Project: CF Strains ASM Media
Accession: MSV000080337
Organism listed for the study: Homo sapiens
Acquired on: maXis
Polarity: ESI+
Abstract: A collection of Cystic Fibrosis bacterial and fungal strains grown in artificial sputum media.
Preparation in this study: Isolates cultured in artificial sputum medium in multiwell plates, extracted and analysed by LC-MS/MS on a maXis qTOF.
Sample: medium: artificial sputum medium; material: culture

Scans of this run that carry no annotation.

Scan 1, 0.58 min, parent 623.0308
x = [87.991, 186.962, 266.926, 269.935, 290.925, 331.947, 334.953, 351.952, 371.964, 393.969, 400.082, 405.704, 413.975, 415.986, 435.024, 435.985, 457.984, 475.994, 477.991, 538.549, 540.004, 541.007, 558.018, 559.020, 623.029];
RelativeIntensity = [143, 110, 147, 288, 103, 223, 114, 163, 93, 443, 147, 134, 290, 132, 134, 116, 126, 314, 318, 174, 949, 87, 449, 134, 999];

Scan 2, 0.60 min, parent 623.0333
x = [124.004, 210.046, 262.930, 270.924, 287.957, 289.940, 331.957, 333.953, 341.976, 352.034, 393.967, 396.227, 413.975, 415.974, 416.974, 437.037, 455.984, 457.985, 475.992, 476.979, 477.987, 496.002, 540.005, 541.006, 558.017, 559.018, 613.957, 623.032];
RelativeIntensity = [136, 156, 126, 114, 117, 178, 161, 123, 128, 110, 121, 134, 169, 292, 165, 115, 158, 123, 211, 123, 581, 103, 999, 145, 279, 95, 90, 822];

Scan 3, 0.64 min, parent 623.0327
x = [123.997, 202.059, 268.986, 287.946, 290.926, 291.942, 331.953, 351.956, 371.961, 393.968, 395.976, 413.978, 415.342, 415.970, 416.963, 455.983, 457.982, 475.987, 476.999, 477.987, 494.006, 519.991, 539.878, 540.006, 540.262, 541.011, 558.016, 623.032];
RelativeIntensity = [166, 90, 101, 75, 79, 183, 89, 147, 126, 101, 108, 168, 110, 114, 114, 135, 93, 126, 101, 391, 92, 103, 100, 624, 108, 85, 397, 999];

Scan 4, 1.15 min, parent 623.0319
x = [208.965, 226.974, 266.984, 269.938, 288.930, 289.941, 292.931, 311.945, 329.964, 331.746, 331.959, 351.956, 352.938, 380.139, 393.969, 394.989, 413.977, 415.972, 427.994, 455.991, 475.994, 476.808, 477.995, 540.006, 541.010, 558.016, 602.020, 623.029];
RelativeIntensity = [112, 105, 96, 109, 93, 153, 96, 134, 96, 93, 171, 156, 162, 101, 149, 94, 140, 220, 101, 258, 294, 107, 373, 991, 116, 315, 101, 999];

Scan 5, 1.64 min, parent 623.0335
x = [125.990, 156.013, 170.020, 209.971, 245.936, 290.926, 309.949, 333.959, 351.958, 373.959, 388.890, 391.975, 393.971, 394.960, 395.956, 411.975, 413.973, 415.970, 416.963, 457.988, 475.990, 477.988, 540.004, 541.005, 558.019, 559.017, 560.033, 623.031];
RelativeIntensity = [112, 145, 117, 113, 119, 149, 190, 128, 201, 186, 117, 123, 177, 141, 128, 154, 288, 223, 184, 242, 195, 446, 950, 255, 385, 147, 130, 999];

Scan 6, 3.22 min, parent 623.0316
x = [131.088, 148.861, 158.095, 182.135, 192.966, 225.088, 229.927, 239.016, 248.979, 256.905, 271.936, 275.922, 289.946, 290.015, 301.160, 393.968, 413.977, 415.976, 416.944, 435.161, 455.982, 467.014, 475.987, 477.984, 540.004, 541.039, 558.014, 623.030];
RelativeIntensity = [124, 143, 132, 130, 124, 120, 132, 122, 143, 149, 126, 170, 162, 201, 122, 193, 235, 235, 130, 141, 323, 139, 281, 388, 780, 128, 285, 999];

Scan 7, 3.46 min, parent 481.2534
x = [59.058, 114.087, 120.079, 125.002, 138.054, 139.037, 151.008, 151.086, 161.076, 167.023, 178.133, 185.158, 217.131, 222.059, 234.124, 239.083, 252.118, 253.119, 253.166, 254.115, 283.940, 286.102, 305.057, 325.096, 328.957, 379.039, 379.821, 387.166];
RelativeIntensity = [113, 100, 106, 119, 99, 102, 126, 99, 158, 125, 91, 93, 128, 89, 97, 93, 999, 141, 91, 93, 138, 89, 100, 89, 97, 93, 102, 115];

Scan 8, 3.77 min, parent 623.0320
x = [86.096, 108.005, 173.094, 204.968, 216.121, 241.942, 247.944, 249.928, 275.860, 291.949, 308.096, 327.401, 331.948, 351.964, 373.964, 393.975, 415.968, 432.706, 456.112, 475.992, 477.982, 540.006, 541.004, 558.005, 559.004, 566.177, 602.013, 623.030];
RelativeIntensity = [224, 188, 221, 200, 194, 244, 325, 182, 185, 206, 182, 224, 313, 355, 188, 212, 215, 185, 182, 364, 292, 984, 233, 370, 337, 212, 218, 999];

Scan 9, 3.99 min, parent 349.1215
x = [91.106, 101.025, 107.051, 112.004, 112.018, 120.075, 122.095, 131.047, 131.075, 149.109, 164.926, 171.003, 180.083, 181.092, 182.096, 183.100, 184.070, 196.927, 214.066, 215.089, 216.061, 216.081, 227.093, 227.208, 229.138, 247.936, 260.075, 266.102];
RelativeIntensity = [139, 132, 177, 143, 159, 134, 141, 247, 175, 136, 141, 145, 284, 461, 967, 213, 136, 134, 379, 136, 175, 302, 999, 134, 134, 139, 223, 143];

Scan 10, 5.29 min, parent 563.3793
x = [110.087, 129.098, 164.931, 176.997, 184.070, 185.109, 189.052, 202.136, 222.887, 246.867, 270.857, 307.140, 314.084, 336.156, 339.031, 349.034, 362.138, 364.157, 415.266, 419.038, 443.511, 452.295, 469.178, 545.148, 545.626, 561.264, 561.363, 563.375];
RelativeIntensity = [152, 142, 104, 142, 145, 97, 159, 138, 116, 112, 142, 142, 121, 140, 104, 204, 102, 114, 123, 109, 112, 107, 107, 109, 150, 104, 100, 999];

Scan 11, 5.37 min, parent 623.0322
x = [99.856, 126.999, 149.014, 176.820, 207.994, 255.083, 323.221, 331.949, 332.946, 334.882, 351.226, 351.955, 352.958, 369.063, 392.986, 393.968, 415.978, 455.993, 477.997, 478.979, 519.999, 540.007, 541.005, 541.136, 558.012, 559.019, 602.056, 623.032];
RelativeIntensity = [174, 180, 165, 227, 236, 168, 186, 212, 295, 174, 168, 312, 221, 236, 203, 271, 230, 360, 318, 262, 171, 978, 248, 171, 666, 174, 186, 999];

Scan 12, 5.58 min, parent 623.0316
x = [182.976, 191.954, 264.270, 282.281, 291.938, 292.026, 309.209, 329.955, 331.046, 331.951, 359.182, 380.818, 389.125, 395.966, 413.978, 415.959, 419.212, 431.904, 455.989, 477.985, 518.022, 520.015, 540.007, 558.015, 558.376, 562.578, 621.418, 623.032];
RelativeIntensity = [107, 141, 112, 111, 105, 129, 107, 116, 111, 146, 105, 107, 116, 111, 206, 111, 107, 122, 330, 396, 124, 112, 711, 448, 120, 126, 999, 485];

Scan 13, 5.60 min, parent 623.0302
x = [97.063, 123.014, 125.988, 184.075, 191.003, 204.972, 269.947, 289.946, 297.086, 297.235, 308.944, 329.957, 391.965, 393.973, 413.981, 414.986, 446.791, 469.178, 475.995, 477.993, 527.151, 540.006, 541.025, 558.017, 620.922, 621.328, 621.416, 623.032];
RelativeIntensity = [113, 113, 113, 128, 114, 242, 149, 107, 130, 113, 123, 109, 113, 147, 109, 109, 114, 109, 128, 119, 133, 812, 121, 268, 152, 113, 999, 609];

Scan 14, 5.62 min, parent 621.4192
x = [125.996, 182.181, 202.114, 228.871, 263.992, 274.926, 290.927, 292.928, 298.242, 333.948, 350.945, 351.959, 353.955, 413.978, 427.039, 441.893, 455.987, 475.981, 477.996, 478.960, 487.130, 520.010, 540.007, 541.009, 558.019, 590.577, 593.861, 621.422];
RelativeIntensity = [217, 165, 193, 185, 237, 170, 165, 211, 248, 173, 167, 188, 292, 251, 162, 170, 459, 251, 352, 179, 182, 162, 999, 522, 329, 162, 162, 791];

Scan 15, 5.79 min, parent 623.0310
x = [123.994, 182.971, 239.758, 248.912, 267.937, 282.276, 283.283, 299.256, 310.025, 327.880, 360.245, 393.974, 396.976, 415.974, 444.338, 446.350, 455.987, 457.974, 475.993, 477.013, 477.989, 494.016, 501.769, 540.005, 541.006, 558.020, 602.413, 623.030];
RelativeIntensity = [159, 143, 147, 167, 190, 666, 378, 278, 145, 145, 164, 162, 152, 207, 200, 185, 145, 159, 181, 159, 530, 238, 159, 535, 159, 354, 162, 999];

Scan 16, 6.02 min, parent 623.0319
x = [167.999, 263.937, 273.189, 290.011, 291.940, 299.257, 300.247, 331.954, 333.324, 351.955, 354.932, 393.978, 395.967, 399.201, 411.984, 413.978, 453.188, 469.222, 475.997, 477.989, 494.030, 496.016, 540.004, 541.003, 558.016, 601.999, 608.135, 623.035];
RelativeIntensity = [140, 128, 160, 134, 136, 213, 132, 116, 124, 152, 154, 205, 160, 138, 128, 154, 173, 118, 400, 504, 132, 136, 575, 160, 607, 124, 118, 999];

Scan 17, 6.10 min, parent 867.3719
x = [437.192, 438.203, 452.300, 453.168, 454.172, 455.172];
RelativeIntensity = [118, 45, 45, 999, 290, 127];

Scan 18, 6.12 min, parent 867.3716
x = [437.191, 438.201, 453.167, 454.171, 455.174];
RelativeIntensity = [76, 46, 999, 283, 121];

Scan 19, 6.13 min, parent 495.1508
x = [84.080, 135.085, 184.072, 198.042, 224.924, 240.047, 285.968, 287.162, 303.126, 308.759, 346.306, 403.218, 433.480, 437.193, 437.258, 437.678, 438.196, 439.201, 440.978, 444.131];
RelativeIntensity = [96, 103, 252, 90, 72, 79, 81, 96, 81, 64, 77, 59, 85, 999, 81, 129, 160, 171, 42, 42];

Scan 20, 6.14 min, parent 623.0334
x = [207.149, 222.961, 281.091, 291.942, 301.878, 331.953, 332.950, 338.395, 371.971, 372.949, 393.978, 415.970, 418.916, 437.191, 441.124, 455.988, 471.274, 475.982, 478.982, 491.964, 535.248, 539.750, 540.005, 540.068, 541.895, 558.028, 602.013, 623.030];
RelativeIntensity = [159, 117, 117, 171, 154, 119, 198, 131, 125, 125, 192, 190, 125, 447, 123, 190, 140, 131, 142, 156, 117, 136, 578, 211, 140, 200, 119, 999];

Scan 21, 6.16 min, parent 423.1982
x = [95.089, 115.019, 123.116, 136.928, 183.092, 222.937, 225.100, 245.937, 250.878, 260.990, 263.063, 277.977, 282.031, 288.930, 294.996, 295.143, 307.015, 307.998, 321.868, 329.964, 336.040, 363.383, 382.908, 386.045, 423.199];
RelativeIntensity = [104, 125, 138, 95, 120, 88, 104, 127, 143, 125, 115, 127, 74, 102, 55, 115, 88, 145, 74, 108, 90, 122, 118, 99, 999];

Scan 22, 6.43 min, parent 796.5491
x = [106.145, 130.995, 158.909, 184.072, 202.192, 215.138, 221.068, 285.134, 311.167, 367.156, 389.227, 407.131, 422.275, 425.069, 442.268, 477.160, 547.220, 554.723, 559.405, 592.941, 612.967, 652.540, 659.587, 690.329, 700.877, 739.540, 794.524, 796.544];
RelativeIntensity = [206, 267, 230, 394, 206, 239, 244, 295, 277, 234, 225, 272, 263, 272, 263, 206, 328, 263, 211, 258, 230, 220, 258, 244, 216, 220, 211, 999];

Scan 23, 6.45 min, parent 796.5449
x = [168.094, 184.075, 229.114, 269.178, 294.945, 318.208, 320.229, 321.112, 369.036, 396.259, 407.235, 428.144, 429.119, 437.203, 475.204, 485.126, 492.254, 571.059, 572.395, 637.480, 655.549, 659.566, 660.225, 679.031, 739.307, 756.890, 789.495, 796.548];
RelativeIntensity = [287, 282, 213, 367, 218, 234, 271, 207, 250, 260, 276, 313, 287, 207, 234, 319, 282, 250, 218, 213, 213, 250, 313, 229, 303, 298, 271, 999];

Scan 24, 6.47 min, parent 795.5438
x = [117.093, 184.990, 192.001, 204.079, 205.063, 225.237, 233.179, 249.156, 298.901, 301.857, 306.757, 403.921, 457.204, 459.038, 483.102, 495.422, 515.939, 521.989, 538.531, 611.217, 617.282, 629.286, 678.369, 711.920, 721.023, 775.427, 793.001, 795.542];
RelativeIntensity = [152, 110, 115, 148, 96, 106, 143, 148, 115, 94, 103, 106, 155, 101, 127, 106, 143, 91, 94, 127, 106, 103, 103, 98, 115, 120, 96, 999];

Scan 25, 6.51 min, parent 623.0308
x = [105.982, 113.022, 164.959, 225.930, 284.152, 286.146, 311.951, 322.272, 329.973, 331.951, 339.210, 342.234, 351.962, 371.197, 391.977, 414.290, 418.216, 455.987, 457.977, 475.995, 477.989, 480.419, 540.007, 541.009, 558.017, 621.190, 621.415, 623.033];
RelativeIntensity = [146, 151, 146, 156, 164, 148, 161, 455, 172, 156, 154, 174, 159, 159, 232, 161, 195, 156, 281, 271, 557, 151, 854, 466, 333, 213, 216, 999];

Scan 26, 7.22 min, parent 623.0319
x = [240.096, 245.938, 260.211, 263.027, 264.263, 267.934, 279.913, 318.223, 325.251, 329.962, 336.857, 343.088, 347.094, 364.992, 413.971, 414.975, 415.974, 439.414, 477.993, 478.988, 494.009, 520.623, 528.015, 540.001, 541.003, 558.022, 559.025, 623.030];
RelativeIntensity = [169, 256, 198, 198, 160, 163, 169, 157, 163, 291, 178, 163, 157, 163, 213, 163, 253, 157, 335, 224, 192, 175, 160, 999, 221, 431, 250, 458];

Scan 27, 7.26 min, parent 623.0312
x = [184.075, 228.970, 261.077, 269.942, 274.896, 286.950, 292.923, 310.011, 310.311, 321.240, 326.273, 331.960, 332.939, 351.955, 366.996, 393.970, 396.960, 413.973, 415.967, 416.972, 455.988, 475.998, 477.984, 526.271, 540.002, 542.024, 558.019, 623.027];
RelativeIntensity = [596, 196, 204, 317, 172, 188, 231, 175, 207, 266, 180, 201, 172, 191, 175, 306, 180, 180, 210, 210, 169, 218, 731, 188, 999, 218, 387, 631];

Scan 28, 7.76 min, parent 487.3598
x = [89.059, 128.958, 159.082, 177.106, 182.912, 198.963, 200.131, 207.086, 216.110, 259.163, 263.233, 269.198, 321.255, 322.246, 325.154, 338.054, 405.264, 456.193, 487.358];
RelativeIntensity = [151, 99, 180, 54, 80, 135, 144, 107, 76, 76, 128, 69, 85, 130, 92, 76, 73, 85, 999];

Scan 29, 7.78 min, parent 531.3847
x = [109.101, 134.089, 141.128, 152.105, 164.929, 165.115, 186.155, 197.134, 214.020, 284.957, 293.241, 297.107, 300.905, 302.154, 309.031, 320.208, 322.246, 323.257, 336.160, 343.224, 345.243, 368.712, 369.353, 379.272, 384.360, 414.181, 517.547, 531.385];
RelativeIntensity = [105, 113, 119, 107, 87, 139, 124, 77, 92, 79, 81, 115, 92, 152, 79, 109, 126, 88, 98, 81, 100, 85, 103, 119, 147, 85, 96, 999];

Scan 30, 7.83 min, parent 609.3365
x = [144.107, 164.936, 165.095, 173.118, 177.122, 184.083, 211.200, 224.885, 280.231, 287.270, 294.218, 295.249, 315.184, 339.258, 341.293, 357.225, 359.242, 364.289, 385.186, 393.797, 421.152, 427.359, 466.388, 467.372, 511.015, 533.115, 606.375, 609.340];
RelativeIntensity = [62, 70, 63, 67, 101, 112, 59, 83, 55, 72, 58, 58, 63, 80, 66, 58, 66, 80, 80, 79, 70, 77, 80, 107, 56, 66, 91, 999];

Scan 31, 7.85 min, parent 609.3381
x = [109.098, 110.104, 135.058, 148.132, 176.062, 223.139, 244.030, 255.035, 270.298, 284.269, 293.213, 297.220, 304.113, 305.178, 311.265, 321.255, 333.795, 351.243, 383.157, 426.361, 435.141, 436.410, 453.340, 467.256, 510.301, 528.188, 534.319, 609.339];
RelativeIntensity = [68, 76, 105, 64, 74, 71, 89, 93, 89, 77, 108, 76, 77, 113, 84, 126, 72, 102, 105, 66, 71, 71, 77, 74, 81, 89, 66, 999];

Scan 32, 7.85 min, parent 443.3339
x = [85.066, 102.087, 109.096, 136.062, 156.075, 164.931, 171.029, 184.167, 202.107, 205.126, 222.958, 249.036, 264.260, 265.120, 283.265, 284.260, 285.272, 317.197, 340.325, 341.326, 353.232, 364.252, 383.304, 399.224, 421.030, 440.405, 441.408, 443.333];
RelativeIntensity = [153, 101, 90, 107, 130, 84, 92, 88, 111, 126, 120, 116, 88, 84, 90, 206, 82, 105, 208, 80, 116, 101, 118, 86, 118, 93, 82, 999];

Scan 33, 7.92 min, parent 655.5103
x = [123.118, 125.093, 141.091, 162.003, 184.076, 191.102, 201.117, 218.105, 253.141, 267.983, 298.122, 298.809, 307.175, 317.139, 325.225, 331.149, 335.228, 339.249, 340.252, 340.317, 365.299, 387.288, 401.185, 403.262, 431.152, 485.319, 528.165, 616.191];
RelativeIntensity = [94, 133, 96, 104, 172, 113, 115, 98, 111, 121, 119, 108, 121, 104, 106, 121, 104, 999, 217, 147, 108, 125, 98, 102, 106, 115, 104, 96];

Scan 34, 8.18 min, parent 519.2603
x = [104.111, 115.966, 136.060, 193.013, 251.044, 251.146, 264.163, 279.154, 293.104, 294.078, 307.112, 308.116, 325.232, 336.896, 346.331, 363.175, 364.164, 364.198, 390.314, 391.064, 398.299, 404.324, 421.372, 455.382, 474.524, 484.317, 517.380, 519.260];
RelativeIntensity = [60, 72, 70, 81, 114, 79, 67, 90, 67, 75, 87, 160, 76, 72, 84, 85, 72, 72, 63, 60, 78, 76, 64, 85, 82, 82, 94, 999];

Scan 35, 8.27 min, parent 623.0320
x = [135.120, 184.080, 208.938, 264.268, 265.243, 272.151, 282.277, 285.326, 289.944, 291.269, 351.243, 353.291, 366.699, 374.036, 395.966, 414.031, 415.966, 450.302, 457.995, 458.667, 475.976, 477.989, 483.368, 540.012, 540.079, 541.012, 558.013, 623.036];
RelativeIntensity = [330, 274, 365, 999, 350, 340, 314, 269, 355, 345, 274, 314, 269, 309, 325, 274, 370, 309, 492, 309, 345, 517, 325, 710, 340, 350, 522, 913];

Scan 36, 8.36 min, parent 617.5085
x = [109.105, 184.074, 198.053, 198.095, 210.954, 211.133, 221.110, 237.050, 242.282, 248.059, 266.277, 331.964, 336.229, 343.316, 349.271, 413.980, 432.358, 436.718, 496.006, 497.264, 499.363, 504.766, 540.009, 550.499, 558.010, 614.588, 615.575, 617.508];
RelativeIntensity = [526, 847, 392, 410, 490, 410, 384, 375, 446, 616, 464, 535, 392, 392, 518, 571, 437, 473, 482, 437, 446, 446, 392, 392, 401, 392, 722, 999];

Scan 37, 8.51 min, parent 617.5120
x = [103.041, 113.024, 137.026, 141.159, 145.102, 182.079, 233.070, 233.131, 247.937, 252.133, 264.270, 287.200, 331.964, 349.963, 353.336, 393.983, 415.967, 455.998, 459.362, 475.996, 477.989, 502.509, 540.012, 553.250, 576.254, 577.515, 615.572, 617.514];
RelativeIntensity = [276, 325, 286, 296, 228, 223, 252, 252, 247, 296, 257, 582, 228, 281, 252, 233, 398, 228, 291, 446, 252, 262, 276, 247, 247, 262, 485, 999];

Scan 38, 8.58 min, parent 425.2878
x = [107.061, 113.036, 131.031, 133.099, 149.061, 159.022, 171.133, 174.032, 184.073, 188.951, 189.041, 219.210, 264.270, 280.295, 290.253, 296.114, 311.314, 326.302, 328.301, 336.382, 380.403, 399.153, 404.401, 405.337, 422.336, 423.325, 423.513, 425.288];
RelativeIntensity = [69, 105, 75, 99, 70, 128, 69, 61, 102, 57, 78, 69, 65, 50, 50, 59, 70, 69, 54, 81, 51, 73, 54, 51, 42, 52, 48, 999];

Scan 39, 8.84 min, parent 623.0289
x = [106.048, 109.105, 123.113, 125.997, 184.076, 186.972, 252.270, 264.268, 279.005, 282.276, 283.261, 393.977, 413.981, 415.979, 416.023, 455.979, 457.004, 458.369, 475.999, 477.993, 521.003, 540.004, 553.286, 558.016, 574.602, 581.001, 620.480, 623.032];
RelativeIntensity = [510, 176, 193, 224, 170, 181, 331, 999, 187, 388, 221, 218, 229, 478, 187, 161, 159, 173, 303, 235, 190, 928, 170, 241, 167, 167, 161, 696];

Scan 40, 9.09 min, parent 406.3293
x = [93.070, 115.957, 121.119, 135.879, 178.123, 179.045, 182.093, 184.073, 185.069, 186.975, 195.035, 195.085, 215.010, 233.058, 250.195, 251.155, 264.273, 265.265, 279.105, 280.195, 311.160, 329.166, 351.306, 360.318, 361.321, 369.395, 379.159, 403.318];
RelativeIntensity = [292, 500, 283, 452, 405, 481, 547, 999, 443, 434, 405, 462, 386, 443, 292, 339, 537, 415, 349, 405, 434, 368, 245, 500, 452, 434, 386, 519];

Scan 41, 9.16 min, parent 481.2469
x = [96.922, 114.032, 152.986, 156.988, 170.025, 181.064, 199.047, 223.148, 226.181, 227.205, 234.146, 253.061, 276.077, 279.271, 297.089, 298.091, 321.201, 326.287, 350.286, 360.354, 382.087, 398.212, 405.208, 425.182, 433.049, 437.324, 479.330, 481.248];
RelativeIntensity = [139, 94, 96, 107, 150, 150, 118, 135, 165, 98, 96, 113, 122, 109, 87, 109, 91, 91, 120, 89, 87, 120, 104, 237, 122, 96, 96, 999];

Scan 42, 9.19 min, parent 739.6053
x = [81.074, 100.134, 145.997, 164.012, 168.156, 184.073, 185.076, 186.078, 186.103, 187.083, 199.185, 231.891, 241.061, 243.205, 313.274, 339.294, 381.296, 382.298, 385.235, 419.249, 497.357, 601.521, 602.564, 603.531, 725.541, 735.567, 736.466, 736.589];
RelativeIntensity = [67, 57, 51, 61, 52, 753, 282, 66, 54, 62, 51, 50, 59, 59, 68, 51, 999, 283, 125, 56, 50, 61, 52, 127, 52, 75, 53, 70];

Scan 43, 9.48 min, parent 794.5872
x = [155.106, 164.009, 173.116, 184.074, 185.074, 243.171, 265.250, 294.178, 316.120, 355.312, 381.152, 407.316, 435.365, 459.251, 477.335, 494.348, 575.496, 605.564, 651.546, 653.550, 654.580, 656.578, 674.600, 677.453, 689.432, 782.552, 792.577, 794.586];
RelativeIntensity = [121, 130, 104, 999, 123, 104, 130, 140, 112, 108, 99, 112, 119, 125, 112, 106, 108, 127, 188, 274, 106, 112, 101, 119, 112, 117, 101, 149];

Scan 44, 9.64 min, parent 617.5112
x = [115.135, 117.094, 134.098, 157.122, 165.090, 177.145, 188.069, 218.067, 257.246, 264.269, 268.934, 278.982, 280.255, 337.271, 393.297, 395.970, 455.987, 475.996, 493.989, 540.006, 558.005, 577.366, 580.465, 614.460, 615.327, 615.438, 615.581, 617.508];
RelativeIntensity = [126, 122, 98, 192, 114, 112, 96, 108, 115, 277, 98, 99, 99, 108, 98, 105, 145, 170, 163, 236, 114, 98, 98, 108, 126, 140, 401, 999];

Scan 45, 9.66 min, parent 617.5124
x = [117.099, 140.070, 159.137, 174.058, 185.188, 195.102, 208.958, 227.118, 233.176, 241.222, 257.167, 264.267, 291.256, 307.172, 312.153, 329.247, 349.974, 371.979, 450.230, 455.374, 477.991, 570.219, 579.968, 611.487, 612.923, 615.429, 615.573, 617.508];
RelativeIntensity = [170, 135, 119, 143, 131, 119, 137, 123, 139, 127, 119, 153, 123, 121, 123, 188, 121, 119, 119, 153, 186, 127, 123, 127, 131, 254, 258, 999];

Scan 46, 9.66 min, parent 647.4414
x = [87.045, 132.098, 144.067, 175.133, 195.096, 215.170, 223.103, 231.120, 264.268, 264.313, 265.267, 281.154, 293.152, 343.301, 408.303, 449.256, 477.360, 586.419, 592.370, 609.454, 630.617, 631.618, 643.525, 644.529, 644.598, 645.455, 645.529, 645.592];
RelativeIntensity = [368, 136, 124, 162, 118, 140, 118, 188, 318, 130, 270, 120, 116, 136, 140, 132, 122, 144, 142, 114, 178, 166, 156, 939, 999, 230, 266, 350];

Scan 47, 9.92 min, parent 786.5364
x = [86.095, 101.069, 117.090, 157.122, 165.044, 175.133, 184.073, 186.124, 187.130, 215.141, 233.172, 244.163, 272.108, 273.184, 291.220, 302.206, 505.373, 561.367, 599.505, 617.508, 618.511, 689.641, 724.493, 782.568, 783.577, 784.371, 784.573, 786.537];
RelativeIntensity = [80, 80, 215, 80, 94, 226, 999, 300, 93, 181, 81, 187, 91, 109, 116, 84, 80, 81, 116, 78, 104, 130, 153, 344, 171, 119, 133, 215];

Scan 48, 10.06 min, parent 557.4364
x = [87.044, 89.058, 90.975, 112.119, 121.105, 139.107, 142.032, 242.151, 267.277, 274.952, 284.815, 309.258, 317.106, 317.205, 323.342, 328.196, 363.169, 389.175, 399.287, 410.341, 411.280, 458.419, 498.394, 515.324, 554.567, 554.829, 555.568, 557.438];
RelativeIntensity = [125, 90, 87, 78, 108, 90, 104, 85, 83, 96, 76, 78, 146, 94, 87, 87, 96, 83, 78, 76, 90, 153, 80, 122, 76, 102, 80, 999];

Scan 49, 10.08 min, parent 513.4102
x = [147.041, 178.168, 203.066, 228.239, 228.263, 234.148, 248.158, 255.159, 255.264, 256.262, 268.298, 283.261, 287.832, 299.812, 314.104, 316.795, 350.930, 354.821, 381.407, 397.205, 397.359, 402.238, 427.449, 442.987, 444.801, 457.274, 459.280, 513.410];
RelativeIntensity = [102, 93, 92, 118, 98, 97, 110, 87, 95, 156, 88, 95, 85, 85, 79, 82, 90, 80, 95, 72, 80, 115, 82, 72, 80, 92, 88, 999];

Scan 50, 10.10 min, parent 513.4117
x = [93.072, 121.064, 137.131, 142.936, 145.104, 155.006, 184.075, 203.123, 205.107, 208.875, 256.255, 257.272, 283.268, 300.284, 319.795, 345.170, 371.216, 387.214, 397.371, 397.399, 399.387, 401.212, 457.284, 469.305, 471.325, 510.588, 511.403, 513.411];
RelativeIntensity = [47, 61, 61, 55, 48, 55, 43, 65, 60, 64, 62, 62, 46, 52, 45, 54, 46, 52, 67, 45, 75, 55, 46, 46, 48, 50, 73, 999];

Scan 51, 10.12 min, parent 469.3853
x = [95.085, 167.142, 184.893, 185.090, 189.035, 202.110, 222.045, 229.000, 249.036, 273.018, 275.186, 299.187, 341.940, 358.335, 369.292, 369.349, 382.313, 384.355, 387.308, 398.196, 408.368, 422.352, 449.290, 449.345, 452.392, 466.405, 467.544, 469.389];
RelativeIntensity = [63, 51, 66, 43, 57, 47, 39, 66, 46, 59, 37, 40, 50, 51, 41, 49, 38, 59, 44, 46, 43, 49, 42, 41, 38, 48, 51, 999];
